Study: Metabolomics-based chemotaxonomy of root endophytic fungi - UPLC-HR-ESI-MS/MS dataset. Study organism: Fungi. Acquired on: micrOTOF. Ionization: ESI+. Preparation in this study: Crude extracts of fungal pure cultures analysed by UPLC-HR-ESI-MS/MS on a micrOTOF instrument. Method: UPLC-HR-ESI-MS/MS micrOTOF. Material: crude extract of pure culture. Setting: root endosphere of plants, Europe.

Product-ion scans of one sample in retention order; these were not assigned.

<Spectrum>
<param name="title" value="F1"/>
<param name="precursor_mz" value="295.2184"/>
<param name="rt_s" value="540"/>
<mz_array>95.0386 95.0448 95.0510 95.0819 102.1187 102.1251 102.1315 151.1169 165.1206 165.1288</mz_array>
<intensity_array>572 999 834 548 514 771 592 514 708 752</intensity_array>
</Spectrum>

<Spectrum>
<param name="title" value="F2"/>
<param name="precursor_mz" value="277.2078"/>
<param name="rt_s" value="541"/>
<mz_array>117.0625 126.9946 149.0240 149.1171 151.1091 159.1447 161.0572 175.0423 184.1227 203.1352</mz_array>
<intensity_array>707 707 731 804 804 877 755 999 828 755</intensity_array>
</Spectrum>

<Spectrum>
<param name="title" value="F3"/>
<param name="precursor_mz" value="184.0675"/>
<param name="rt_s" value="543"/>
<mz_array>100.0689 100.0753 100.0816 102.0994 102.1251 128.0704</mz_array>
<intensity_array>152 220 152 165 999 200</intensity_array>
</Spectrum>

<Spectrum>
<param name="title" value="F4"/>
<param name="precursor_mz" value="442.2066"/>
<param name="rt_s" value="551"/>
<mz_array>143.0685 171.1153 180.9650 180.9735 180.9821 189.0763 189.0851 411.6646 411.6903 411.7677</mz_array>
<intensity_array>359 398 484 866 804 437 546 812 999 624</intensity_array>
</Spectrum>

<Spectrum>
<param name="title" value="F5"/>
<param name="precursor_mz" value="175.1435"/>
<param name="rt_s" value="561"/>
<mz_array>112.0732 121.0538 134.0832 163.0785</mz_array>
<intensity_array>999 959 919 679</intensity_array>
</Spectrum>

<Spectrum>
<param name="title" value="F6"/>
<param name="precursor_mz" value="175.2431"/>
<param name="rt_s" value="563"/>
<mz_array>109.1012 117.0487 117.0693 131.0850</mz_array>
<intensity_array>557 485 442 999</intensity_array>
</Spectrum>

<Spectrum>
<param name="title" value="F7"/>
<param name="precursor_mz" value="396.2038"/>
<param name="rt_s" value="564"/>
<mz_array>102.1379 109.0946 145.0886 149.1248 149.1326 157.0925 157.1004 177.0901 239.0666 274.0715</mz_array>
<intensity_array>743 743 871 794 717 948 999 845 743 717</intensity_array>
</Spectrum>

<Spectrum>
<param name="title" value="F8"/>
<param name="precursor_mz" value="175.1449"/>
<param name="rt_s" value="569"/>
<mz_array>105.0662 119.0844 135.0704</mz_array>
<intensity_array>999 845 960</intensity_array>
</Spectrum>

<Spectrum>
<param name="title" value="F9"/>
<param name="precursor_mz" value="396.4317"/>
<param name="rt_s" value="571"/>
<mz_array>101.0624 101.0688 102.1251 121.0678 157.0288 170.0121 189.0065 192.0308 312.3084 324.1016</mz_array>
<intensity_array>535 589 999 392 535 482 571 428 518 464</intensity_array>
</Spectrum>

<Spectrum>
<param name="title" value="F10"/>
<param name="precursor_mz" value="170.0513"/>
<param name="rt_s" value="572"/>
<mz_array>105.0727 116.0545 117.0693 119.0844 140.0310</mz_array>
<intensity_array>999 434 355 657 683</intensity_array>
</Spectrum>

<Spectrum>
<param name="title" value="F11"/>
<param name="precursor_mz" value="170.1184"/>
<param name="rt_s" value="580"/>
<mz_array>104.0531 105.0466 105.0792 119.0914 131.0777 140.0234 145.0044</mz_array>
<intensity_array>461 384 577 538 403 999 384</intensity_array>
</Spectrum>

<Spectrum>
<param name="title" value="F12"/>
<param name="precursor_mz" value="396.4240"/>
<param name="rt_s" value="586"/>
<mz_array>95.0819 157.0845 157.0925 157.1004 211.1235 211.1327 249.1476 249.1576 249.1677 251.1767</mz_array>
<intensity_array>500 604 813 639 488 546 651 999 697 465</intensity_array>
</Spectrum>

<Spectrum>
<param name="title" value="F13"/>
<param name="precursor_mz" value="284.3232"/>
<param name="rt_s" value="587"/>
<mz_array>95.0757 95.0819 95.0881 99.1119 99.1182 102.1251 111.0468 111.1205 126.0801 284.3223</mz_array>
<intensity_array>101 160 105 174 151 110 142 298 156 999</intensity_array>
</Spectrum>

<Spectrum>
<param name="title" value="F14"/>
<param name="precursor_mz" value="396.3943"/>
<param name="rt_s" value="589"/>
<mz_array>107.0807 134.1053 191.0551 192.0220 207.9793 231.0436 241.1431 265.1763 266.2841 299.3147</mz_array>
<intensity_array>845 666 999 999 794 743 845 819 768 819</intensity_array>
</Spectrum>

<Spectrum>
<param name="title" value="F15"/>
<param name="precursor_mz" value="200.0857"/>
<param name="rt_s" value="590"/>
<mz_array>96.0442 96.0504 97.0614 97.0677 102.1251 105.0662 108.0688 108.0754 111.1138 139.0332</mz_array>
<intensity_array>810 648 810 891 675 648 729 999 702 648</intensity_array>
</Spectrum>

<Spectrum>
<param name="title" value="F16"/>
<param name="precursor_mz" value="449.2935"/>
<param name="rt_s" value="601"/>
<mz_array>173.0899 191.0814 191.0902 364.1660 411.3296 411.6645 411.6903 411.7419 411.7676 449.2894</mz_array>
<intensity_array>303 330 330 321 285 999 928 285 606 366</intensity_array>
</Spectrum>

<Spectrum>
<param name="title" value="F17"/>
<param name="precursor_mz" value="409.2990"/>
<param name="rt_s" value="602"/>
<mz_array>95.0757 95.0819 95.0881 102.1251 103.1287 105.0662 119.0844 175.1347 176.1447 274.1872</mz_array>
<intensity_array>603 892 691 650 442 476 784 650 999 677</intensity_array>
</Spectrum>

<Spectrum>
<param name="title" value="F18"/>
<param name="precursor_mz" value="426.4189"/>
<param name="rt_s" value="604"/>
<mz_array>173.0899 366.1685 366.1807 366.1928 366.2050 366.2171 366.2293 411.6645 411.6903 411.7676</mz_array>
<intensity_array>228 344 740 999 874 646 344 396 276 310</intensity_array>
</Spectrum>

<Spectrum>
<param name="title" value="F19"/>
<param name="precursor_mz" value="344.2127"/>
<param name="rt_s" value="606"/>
<mz_array>105.0662 111.0334 111.0401 111.1205 121.1027 175.1263 175.1347 175.1431 340.3298 340.3415</mz_array>
<intensity_array>853 731 804 779 779 804 926 999 779 731</intensity_array>
</Spectrum>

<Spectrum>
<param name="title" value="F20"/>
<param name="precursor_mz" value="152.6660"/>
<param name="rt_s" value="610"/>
<mz_array>106.0580 106.0645 106.0711 106.0776</mz_array>
<intensity_array>250 780 999 624</intensity_array>
</Spectrum>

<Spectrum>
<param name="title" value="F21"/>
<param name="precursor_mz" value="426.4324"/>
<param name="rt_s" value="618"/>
<mz_array>366.1563 366.1685 366.1806 366.1928 366.2050 366.2171 394.1873 411.6645 411.6903 411.7676</mz_array>
<intensity_array>235 619 971 999 732 372 226 372 404 356</intensity_array>
</Spectrum>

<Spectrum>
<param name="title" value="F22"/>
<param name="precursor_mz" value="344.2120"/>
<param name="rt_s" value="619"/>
<mz_array>97.0927 97.0989 119.0913 138.0390 147.0766 161.0572 184.1227 198.1872 273.1680 342.3597</mz_array>
<intensity_array>749 749 824 849 799 674 924 999 949 674</intensity_array>
</Spectrum>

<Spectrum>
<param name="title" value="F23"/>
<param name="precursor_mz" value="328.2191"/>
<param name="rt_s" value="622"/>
<mz_array>97.0551 97.0614 97.0677 102.1251 122.0551 152.0630 166.0768 186.2141 189.1199 326.3694</mz_array>
<intensity_array>439 522 265 515 280 424 462 666 272 999</intensity_array>
</Spectrum>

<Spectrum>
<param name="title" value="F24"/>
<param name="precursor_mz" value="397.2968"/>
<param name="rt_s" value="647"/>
<mz_array>95.0757 95.0819 95.0881 95.0943 122.0972 122.1042 134.0979 135.1073 135.1147 164.1508</mz_array>
<intensity_array>649 999 882 489 481 547 423 481 510 423</intensity_array>
</Spectrum>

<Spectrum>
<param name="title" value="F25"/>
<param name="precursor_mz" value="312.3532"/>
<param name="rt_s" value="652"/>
<mz_array>102.1250 121.0957 135.1073 135.9724 145.9696 160.1075 163.1434 177.0562 225.1161 312.3532</mz_array>
<intensity_array>572 149 135 112 209 135 112 149 125 999</intensity_array>
</Spectrum>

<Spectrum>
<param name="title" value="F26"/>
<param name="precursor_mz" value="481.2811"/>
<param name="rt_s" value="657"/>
<mz_array>105.0726 109.1012 149.1325 155.0931 316.2377 355.2166 411.6644 411.6902 411.7675 479.3103</mz_array>
<intensity_array>250 338 470 242 294 999 500 881 500 345</intensity_array>
</Spectrum>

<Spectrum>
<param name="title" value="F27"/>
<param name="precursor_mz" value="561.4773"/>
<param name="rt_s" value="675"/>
<mz_array>109.1012 123.1169 165.1613 175.1430 307.2558 405.3617 411.6644 411.6902 419.3542 543.4778</mz_array>
<intensity_array>524 572 806 530 668 999 551 689 455 579</intensity_array>
</Spectrum>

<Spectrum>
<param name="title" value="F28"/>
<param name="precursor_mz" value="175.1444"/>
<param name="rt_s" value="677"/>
<mz_array>105.0661 111.0267 125.1547 130.0907</mz_array>
<intensity_array>999 285 285 999</intensity_array>
</Spectrum>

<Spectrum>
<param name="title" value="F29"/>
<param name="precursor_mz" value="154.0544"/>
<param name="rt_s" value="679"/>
<mz_array>125.1121 127.9266 127.9338 127.9410</mz_array>
<intensity_array>500 624 999 687</intensity_array>
</Spectrum>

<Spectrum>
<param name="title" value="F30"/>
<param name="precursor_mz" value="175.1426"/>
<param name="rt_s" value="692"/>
<mz_array>95.0509 95.0571 103.0449 104.0725 105.0401 105.0661 115.0577 116.0476 128.1422 129.0713</mz_array>
<intensity_array>310 220 280 260 360 999 260 210 300 410</intensity_array>
</Spectrum>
